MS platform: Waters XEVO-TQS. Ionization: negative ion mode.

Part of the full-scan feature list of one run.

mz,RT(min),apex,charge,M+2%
170.932,13.46,2.1e6,-,-
116.640,13.46,2.0e6,-,-
136.232,13.46,2.0e6,-,-
311.133,13.50,4.6e6,-,-
498.503,13.50,2.8e6,-,-
114.784,13.50,2.6e6,-,-
283.926,13.50,2.6e6,-,-
232.647,13.50,2.5e6,-,-
135.655,13.50,2.2e6,-,-
196.540,13.50,2.1e6,-,-
310.749,13.50,2.0e6,-,-
398.899,13.50,2.0e6,-,-
314.847,13.50,1.9e6,-,-
498.631,13.55,2.7e6,-,-
117.153,13.55,2.5e6,-,-
339.301,13.55,2.4e6,-,-
420.663,13.55,2.0e6,-,-
252.621,13.55,2.0e6,-,-
241.098,13.55,1.6e6,-,-
116.769,13.59,3.9e6,-,-
170.676,13.59,2.6e6,-,-
147.179,13.59,2.5e6,-,-
198.973,13.59,2.2e6,-,-
198.909,13.59,1.9e6,-,-
339.237,13.59,1.7e6,-,-
238.793,13.59,1.6e6,-,-
298.522,13.63,3.6e6,-,-
116.833,13.63,3.2e6,-,-
451.454,13.63,3.2e6,-,-
499.079,13.63,2.9e6,-,-
114.912,13.63,2.9e6,-,-
296.922,13.63,2.8e6,-,-
421.047,13.63,2.6e6,-,-
253.133,13.63,2.5e6,-,-
283.862,13.63,2.2e6,-,-
325.409,13.63,2.2e6,-,-
146.603,13.63,2.1e6,-,-
270.931,13.63,1.8e6,-,-
396.722,13.63,1.5e6,-,-
284.310,13.68,2.9e6,-,-
176.886,13.68,2.6e6,-,-
232.775,13.68,2.5e6,-,-
252.877,13.68,2.3e6,-,-
154.414,13.68,1.9e6,-,-
171.060,13.68,1.9e6,-,-
135.591,13.68,1.8e6,-,-
292.633,13.68,1.5e6,-,-
479.555,13.72,3.3e6,-,-
632.540,13.72,2.3e6,-,-
157.295,13.72,2.2e6,-,-
451.582,13.72,2.0e6,-,-
220.804,13.72,2.0e6,-,-
256.526,13.77,2.8e6,-,-
236.681,13.77,2.7e6,-,-
135.975,13.77,2.7e6,-,-
311.326,13.77,2.5e6,-,-
399.091,13.77,2.4e6,-,-
237.065,13.77,2.3e6,-,-
232.839,13.77,2.2e6,-,-
257.295,13.77,1.7e6,-,-
174.517,13.81,2.8e6,-,-
498.439,13.81,2.1e6,-,-
298.650,13.85,3.5e6,-,-
193.083,13.85,2.7e6,-,-
236.745,13.85,2.6e6,-,-
280.981,13.85,2.1e6,-,-
237.001,13.90,2.2e6,-,-
237.129,13.90,2.0e6,-,-
253.197,13.94,2.1e6,-,-
158.896,13.94,2.1e6,-,-
398.963,13.94,1.9e6,-,-
281.173,13.94,1.7e6,-,-
296.858,13.94,1.5e6,-,-
264.913,13.98,3.7e6,-,-
498.375,13.98,2.9e6,-,-
196.604,13.98,2.1e6,-,-
324.833,13.98,1.8e6,-,-
256.655,14.03,3.1e6,-,-
420.727,14.03,2.3e6,-,-
236.553,14.03,2.2e6,-,-
632.348,14.03,2.0e6,-,-
218.179,14.03,1.7e6,-,-
380.847,14.03,1.7e6,-,-
252.941,14.07,3.5e6,-,-
217.795,14.07,3.5e6,-,-
77.137,14.07,2.4e6,-,-
398.771,14.07,2.3e6,-,-
217.731,14.07,2.2e6,-,-
338.597,14.07,1.9e6,-,-
420.599,14.07,1.7e6,-,-
255.822,14.12,3.2e6,-,-
170.932,14.12,2.7e6,-,-
146.539,14.12,2.3e6,-,-
375.021,14.12,2.1e6,-,-
193.019,14.12,2.1e6,-,-
298.394,14.12,2.0e6,-,-
498.567,14.16,2.9e6,-,-
147.244,14.16,2.5e6,-,-
174.453,14.16,2.3e6,-,-
118.625,14.16,2.0e6,-,-
421.432,14.16,1.9e6,-,-
196.540,14.16,1.9e6,-,-
219.907,14.16,1.8e6,-,-
479.491,14.20,2.5e6,-,-
338.853,14.20,2.4e6,-,-
311.133,14.20,2.2e6,-,-
237.257,14.20,1.9e6,-,-
310.813,14.20,1.9e6,-,-
252.621,14.20,1.7e6,-,-
236.873,14.25,3.3e6,-,-
499.079,14.25,2.3e6,-,-
310.941,14.25,2.2e6,-,-
200.445,14.25,2.0e6,-,-
314.782,14.25,1.9e6,-,-
632.668,14.25,1.8e6,-,-
115.104,14.25,1.5e6,-,-
232.967,14.29,2.2e6,-,-
398.643,14.29,2.0e6,-,-
237.001,14.34,2.8e6,-,-
338.789,14.34,2.0e6,-,-
265.297,14.34,1.9e6,-,-
117.025,14.38,3.2e6,-,-
311.070,14.38,2.7e6,-,-
192.827,14.38,2.2e6,-,-
311.198,14.38,2.1e6,-,-
374.637,14.38,1.9e6,-,-
119.265,14.38,1.8e6,-,-
338.725,14.42,2.9e6,-,-
256.847,14.42,2.5e6,-,-
253.261,14.42,2.4e6,-,-
192.763,14.42,2.1e6,-,-
202.046,14.42,1.7e6,-,-
338.533,14.42,1.7e6,-,-
274.836,14.42,1.6e6,-,-
315.103,14.42,1.6e6,-,-
118.945,14.47,2.5e6,-,-
264.657,14.47,2.5e6,-,-
398.899,14.47,2.4e6,-,-
421.176,14.47,2.0e6,-,-
421.111,14.47,1.9e6,-,-
381.167,14.47,1.7e6,-,-
399.155,14.51,1.9e6,-,-
292.761,14.56,2.7e6,-,-
241.098,14.56,2.5e6,-,-
146.475,14.56,1.7e6,-,-
118.561,14.60,2.5e6,-,-
175.285,14.60,2.5e6,-,-
499.015,14.64,2.7e6,-,-
275.028,14.64,2.3e6,-,-
499.143,14.64,1.9e6,-,-
236.809,14.69,2.7e6,-,-
256.975,14.69,2.6e6,-,-
451.646,14.69,2.6e6,-,-
380.719,14.73,1.9e6,-,-
158.960,14.73,1.6e6,-,-
374.701,14.78,1.7e6,-,-
498.311,14.78,1.7e6,-,-
